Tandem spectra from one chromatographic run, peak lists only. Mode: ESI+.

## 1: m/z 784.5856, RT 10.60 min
x <- c(782.7517, 185.1173, 184.1183, 147.0196)
y <- c(70, 55, 999, 47)

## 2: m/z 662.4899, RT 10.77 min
x <- c(660.5198, 616.4678, 596.4969, 595.5071, 594.5029, 489.3192, 481.2685, 454.2314, 439.1929, 432.2423, 431.3233, 421.0502, 351.1711, 347.1713, 345.1512, 317.1994, 316.1055, 311.2931, 287.1009, 257.0595, 218.9189, 209.0777, 199.1427)
y <- c(58, 84, 124, 355, 999, 48, 84, 50, 62, 57, 48, 47, 50, 66, 50, 49, 50, 120, 54, 53, 52, 48, 49)

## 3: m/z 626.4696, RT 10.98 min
x <- c(580.4711, 559.4825, 558.4875, 558.4202, 496.2597, 495.2673, 367.2066, 357.1877, 357.1009, 357.0641, 339.1300, 325.2138, 311.2875, 283.2788, 279.1705, 265.1087, 253.1000, 252.1334, 237.1057, 221.1149, 197.0784, 137.0998, 109.1058)
y <- c(55, 267, 999, 61, 54, 74, 55, 54, 56, 78, 61, 86, 90, 56, 65, 66, 49, 65, 90, 53, 60, 49, 104)

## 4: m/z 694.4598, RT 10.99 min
x <- c(691.5140, 588.4044, 565.2474, 561.2751, 560.5035, 559.4833, 558.4841, 558.4258, 558.2478, 411.2167, 407.1732, 385.1879, 383.1051, 381.1404, 325.1670, 313.1099, 277.1431, 253.1071, 226.9516, 207.1313, 199.0940, 190.0733, 152.0014, 119.0060)
y <- c(65, 65, 52, 56, 148, 221, 999, 50, 55, 68, 58, 51, 51, 61, 51, 51, 55, 70, 58, 68, 65, 54, 61, 65)

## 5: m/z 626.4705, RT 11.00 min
x <- c(624.6110, 560.4805, 560.4291, 559.4921, 559.4329, 558.4835, 551.3373, 309.1665, 193.0888, 181.0851, 176.0323, 137.0575)
y <- c(50, 63, 44, 204, 55, 999, 41, 56, 42, 51, 57, 47)

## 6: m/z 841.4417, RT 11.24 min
x <- c(637.4807, 603.2383, 518.9564, 430.9001, 384.9706, 383.2196, 325.1568, 311.1845, 297.1722, 261.2240, 235.1248, 226.9509, 225.1056, 216.9099, 204.0650, 203.1046, 200.9592, 181.0870, 160.9694, 158.9676, 90.9810)
y <- c(81, 50, 54, 63, 47, 50, 55, 49, 48, 61, 60, 999, 48, 55, 51, 47, 63, 101, 51, 543, 145)

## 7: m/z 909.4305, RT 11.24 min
x <- c(638.4951, 637.4720, 577.3109, 575.1437, 295.1472, 294.9341, 226.9494, 162.0492, 158.9671, 115.1111)
y <- c(59, 83, 41, 40, 44, 230, 999, 44, 186, 41)

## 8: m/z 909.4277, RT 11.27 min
x <- c(842.5079, 646.5413, 638.4849, 637.4726, 615.5288, 560.5140, 456.9178, 451.1976, 432.9787, 361.2283, 309.1602, 295.1167, 294.9339, 287.9914, 255.0815, 228.2718, 226.9492, 216.9225, 205.1037, 159.9757, 158.9656, 132.9884, 130.9635)
y <- c(67, 58, 93, 76, 53, 54, 55, 59, 64, 50, 62, 57, 65, 52, 51, 60, 999, 73, 53, 69, 142, 58, 53)

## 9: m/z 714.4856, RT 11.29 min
x <- c(580.5125, 579.5137, 578.9716, 578.5068, 577.4991, 576.4966, 411.1695, 399.2085, 354.1542, 308.1571, 290.2099, 270.9825, 267.1153, 232.9116, 223.1349, 219.1355, 193.0874, 179.1068, 136.0100, 133.8320, 133.0613)
y <- c(102, 536, 51, 999, 203, 518, 48, 59, 46, 45, 48, 52, 58, 47, 48, 51, 45, 89, 55, 53, 50)

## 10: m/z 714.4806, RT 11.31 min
x <- c(655.5195, 643.5146, 580.5161, 579.5203, 578.5074, 577.4987, 576.4968, 535.2272, 455.2695, 357.1678, 309.1663, 295.1538, 261.1078, 253.1279, 251.1327, 226.9492, 223.0968, 195.0979, 193.0981, 164.9219, 161.1160, 139.1327)
y <- c(66, 91, 154, 377, 908, 424, 999, 55, 52, 73, 52, 58, 65, 60, 53, 52, 78, 79, 57, 55, 58, 62)

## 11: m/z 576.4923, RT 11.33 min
x <- c(576.4959, 373.1217, 352.1764, 291.1589, 271.1693, 211.0824, 197.1291, 189.0597, 181.0865)
y <- c(999, 50, 49, 43, 44, 85, 55, 44, 64)

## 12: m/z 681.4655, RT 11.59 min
x <- c(615.5082, 615.4650, 614.4807, 613.4838, 551.3252, 547.4901, 393.2179, 363.2842, 363.1421, 357.2678, 335.1888, 333.2072, 325.1596, 321.1336, 299.1854, 295.1480, 267.1024, 221.1111, 209.1179, 205.0821, 194.0981, 181.0844, 131.0729)
y <- c(70, 137, 588, 999, 54, 63, 63, 50, 54, 54, 63, 55, 62, 72, 86, 142, 57, 73, 72, 72, 55, 59, 72)

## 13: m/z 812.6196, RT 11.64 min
x <- c(812.6185, 749.5821, 621.3013, 573.7043, 505.2240, 481.3665, 475.3385, 401.2455, 396.2084, 382.1771, 369.1891, 343.2029, 338.1487, 297.1376, 295.1444, 215.0272, 193.1184, 193.0900, 191.1203, 184.0729, 177.0933, 177.0730, 163.9978, 158.9682, 146.9832)
y <- c(999, 51, 46, 60, 44, 55, 41, 57, 44, 46, 44, 42, 51, 65, 71, 46, 53, 61, 43, 168, 49, 41, 60, 67, 61)

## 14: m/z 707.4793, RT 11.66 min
x <- c(707.4770, 663.4583, 641.5094, 640.5012, 639.4910, 607.3876, 602.2794, 409.1895, 359.2527, 325.2174, 267.1158, 265.1007, 208.1669, 143.1087, 132.1063, 90.9815)
y <- c(41, 55, 122, 305, 999, 64, 43, 44, 41, 73, 49, 66, 41, 41, 45, 54)

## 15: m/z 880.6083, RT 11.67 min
x <- c(877.7008, 815.6251, 814.6794, 814.6279, 813.6168, 812.6223, 810.5897, 647.4619, 555.2408, 483.2127, 467.3895, 463.2260, 431.2607, 317.2058, 306.3249, 267.1209, 233.1945, 217.1083, 191.1656, 181.0888, 177.1101, 176.0384)
y <- c(63, 86, 69, 86, 310, 999, 50, 51, 52, 69, 62, 80, 59, 72, 55, 65, 224, 62, 59, 50, 105, 51)

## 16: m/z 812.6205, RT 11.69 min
x <- c(812.6204, 743.4920, 627.5357, 531.5331, 494.9718, 448.3645, 389.2177, 383.1978, 362.2025, 353.1891, 279.1804, 279.1312, 267.1209, 253.1159, 245.0712, 226.9486, 211.0786, 197.0850, 185.0830, 184.0691, 179.0676, 175.0378, 171.1239, 169.0429, 146.9817, 123.0438, 120.9682)
y <- c(999, 12, 17, 13, 13, 12, 13, 15, 14, 25, 12, 28, 17, 17, 18, 13, 16, 29, 12, 18, 21, 25, 21, 14, 26, 18, 14)

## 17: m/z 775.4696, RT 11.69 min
x <- c(641.4992, 640.5022, 639.4942, 461.2271, 443.2256, 425.2148, 319.1534, 304.1173, 211.0990, 207.0887, 197.0806, 185.0790, 184.0779, 158.9643, 139.1177, 133.0906, 123.0484)
y <- c(131, 620, 999, 51, 104, 66, 54, 54, 54, 60, 64, 53, 60, 57, 60, 56, 52)

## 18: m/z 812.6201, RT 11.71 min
x <- c(812.6194, 627.4413, 555.3105, 529.2030, 481.2033, 437.2073, 405.0091, 397.2145, 381.1757, 310.1645, 295.1477, 251.1249, 235.1317, 223.1243, 195.0942, 184.0752, 177.1097, 158.0930, 135.0787, 123.0411)
y <- c(999, 9, 11, 10, 10, 13, 11, 9, 9, 10, 13, 11, 11, 10, 11, 32, 9, 9, 9, 16)

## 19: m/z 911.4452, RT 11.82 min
x <- c(909.4663, 639.4933, 359.2318, 294.7790, 291.0908, 249.1892, 237.1084, 230.9802, 227.9603, 226.9539, 162.0543, 159.9698, 158.9669, 158.0267, 153.0532, 90.9811)
y <- c(48, 76, 62, 48, 47, 52, 103, 52, 64, 999, 103, 52, 153, 47, 47, 99)

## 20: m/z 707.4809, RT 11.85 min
x <- c(641.4922, 640.4889, 639.4898, 639.4186, 359.2501, 337.2714)
y <- c(103, 443, 999, 74, 42, 82)

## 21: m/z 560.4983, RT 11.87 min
x <- c(560.4969, 461.3824, 403.3114, 310.1309, 269.1450, 256.2544, 235.1338, 235.0807, 213.1063, 197.0739, 193.0815, 180.1116, 179.0724, 175.1483, 148.0506, 132.0999, 111.0451)
y <- c(999, 45, 67, 49, 43, 55, 41, 38, 51, 41, 39, 38, 65, 38, 44, 51, 51)

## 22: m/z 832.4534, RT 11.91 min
x <- c(830.5833, 771.4880, 763.5573, 561.5104, 560.4980, 541.2545, 510.2519, 427.2399, 426.2441, 367.2034, 338.2719, 301.1533, 297.1633, 297.1269, 297.0965, 296.9647, 296.1892, 295.1472, 295.1119, 294.1694, 293.1727, 293.1342, 271.1113, 226.9528, 196.1034, 167.1037, 162.9911, 162.0429, 158.9695, 103.0171)
y <- c(52, 50, 61, 64, 150, 60, 52, 54, 60, 88, 48, 55, 66, 80, 102, 53, 63, 201, 170, 62, 96, 65, 69, 999, 67, 52, 54, 59, 157, 48)

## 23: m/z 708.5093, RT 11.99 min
x <- c(664.4556, 663.4524, 639.4991, 609.3972, 608.3928, 607.3900, 553.3315, 552.3326, 551.3281, 496.2664, 495.2658, 439.2084)
y <- c(256, 552, 52, 58, 299, 887, 90, 358, 999, 151, 505, 57)

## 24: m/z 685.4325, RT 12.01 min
x <- c(685.4335)
y <- c(999)

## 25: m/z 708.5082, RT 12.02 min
x <- c(665.4573, 664.4564, 663.4523, 639.4947, 609.3896, 608.3936, 607.3888, 553.3343, 552.3298, 551.3265, 497.2661, 496.2674, 495.2646, 439.2023)
y <- c(81, 298, 746, 47, 70, 501, 951, 68, 315, 999, 51, 163, 546, 78)

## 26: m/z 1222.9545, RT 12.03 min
x <- c(687.4388, 686.4404, 685.7092, 685.4315, 563.2386, 561.5080, 561.3408, 560.4954, 403.1670, 181.0834)
y <- c(136, 420, 53, 502, 55, 367, 59, 999, 56, 76)

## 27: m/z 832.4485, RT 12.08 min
x <- c(561.4965, 560.5008, 353.2010, 295.1476, 294.9376, 226.9504, 197.0746, 181.0903, 177.1142, 173.0804, 166.0989, 158.9643, 90.9822)
y <- c(64, 110, 70, 64, 97, 999, 55, 43, 48, 88, 43, 154, 73)

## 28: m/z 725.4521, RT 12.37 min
x <- c(688.3094, 687.4317, 686.4417, 685.4379, 592.4996, 591.4811, 590.4827, 589.4804, 510.2415, 410.2082, 356.1162, 335.2137, 308.2372, 295.1519, 279.1661, 237.1077, 191.0292, 179.0683, 174.0204, 158.9651, 135.0064, 109.1018)
y <- c(48, 70, 284, 999, 77, 169, 309, 607, 54, 50, 49, 49, 49, 90, 51, 101, 57, 88, 64, 48, 179, 49)

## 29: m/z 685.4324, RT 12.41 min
x <- c(685.4317, 617.4894, 616.4943, 615.4941, 301.2115, 237.1102, 196.0768)
y <- c(912, 77, 296, 999, 57, 89, 45)

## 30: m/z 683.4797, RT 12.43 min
x <- c(617.4971, 616.4969, 615.4952, 552.3212, 495.2758, 237.1119, 90.9856)
y <- c(169, 520, 999, 65, 62, 44, 49)

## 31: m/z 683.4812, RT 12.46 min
x <- c(617.5075, 616.5013, 615.4975, 237.1127, 123.0452, 90.9812)
y <- c(120, 369, 999, 44, 43, 49)

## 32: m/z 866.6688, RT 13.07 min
x <- c(866.6740, 864.6814, 864.4720, 802.5708, 797.6509, 660.0684, 560.4418, 547.0309, 410.1813, 403.2805, 401.2113, 367.1754, 271.1138, 270.9769, 233.2186, 226.9467, 176.0716)
y <- c(999, 48, 47, 49, 58, 55, 49, 48, 48, 52, 58, 71, 48, 48, 51, 88, 82)

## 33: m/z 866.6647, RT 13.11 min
x <- c(866.6641, 864.6558, 863.6769, 863.5095, 863.4737, 804.5564, 797.6163, 745.4818, 599.4986, 509.2014, 502.3484, 489.3250, 482.2822, 453.2310, 420.8747, 292.0556, 288.9954, 258.9582, 229.9800, 226.9507, 218.0099, 195.1112, 184.0823, 172.1037, 124.0487, 79.0587)
y <- c(999, 32, 25, 24, 26, 23, 32, 24, 32, 31, 21, 24, 35, 22, 21, 24, 24, 24, 26, 33, 24, 24, 25, 25, 22, 24)

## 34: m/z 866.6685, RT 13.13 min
x <- c(866.6691, 864.6121, 795.4999, 623.4349, 621.4802, 597.8582, 595.4874, 543.3665, 527.2847, 506.2374, 465.2317, 443.2066, 442.9836, 375.1977, 366.0467, 340.1226, 330.2042, 278.2252, 268.9473, 267.1223, 184.0769, 169.0446, 147.1092)
y <- c(999, 36, 25, 25, 26, 39, 28, 27, 29, 41, 26, 31, 30, 27, 25, 30, 25, 29, 34, 30, 36, 30, 29)

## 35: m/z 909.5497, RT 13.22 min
x <- c(909.5447, 907.5266, 906.5220, 805.5470, 782.5895, 666.4752, 650.5107, 649.5098, 647.1048, 627.5370, 607.5044, 604.5130, 603.5277, 546.3553, 496.1452, 443.2512, 341.3011, 339.1323, 326.0584, 286.0598, 284.0188, 283.0195, 282.9531, 279.2787, 239.0864, 226.9577, 220.0418, 213.1044, 206.1025, 191.1227, 188.0859, 184.0802, 169.9874, 147.1024, 135.1203, 111.1183)
y <- c(324, 104, 82, 77, 69, 63, 58, 87, 62, 65, 64, 84, 89, 72, 62, 60, 119, 55, 100, 92, 58, 999, 65, 56, 57, 72, 72, 63, 55, 75, 107, 109, 63, 90, 63, 64)

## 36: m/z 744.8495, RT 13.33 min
x <- c(540.8986, 504.8584, 488.8891, 472.8977, 446.8852, 446.2154, 404.9158, 362.9109, 337.9069, 336.9248, 336.8866, 313.1188, 310.9262, 270.9714, 268.9379, 239.2370, 238.1125, 228.9494, 226.9486, 200.9546, 185.0808, 184.0718, 158.9654)
y <- c(51, 44, 53, 103, 45, 50, 298, 52, 57, 540, 44, 55, 65, 72, 58, 45, 50, 53, 493, 999, 65, 131, 248)

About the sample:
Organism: Mus musculus
Mass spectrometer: maXis 4G
Treatment: taurocholic acid gavage
Material: colon
Extract: methanol-water (7:3)
Data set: Bile acids gavage experiment
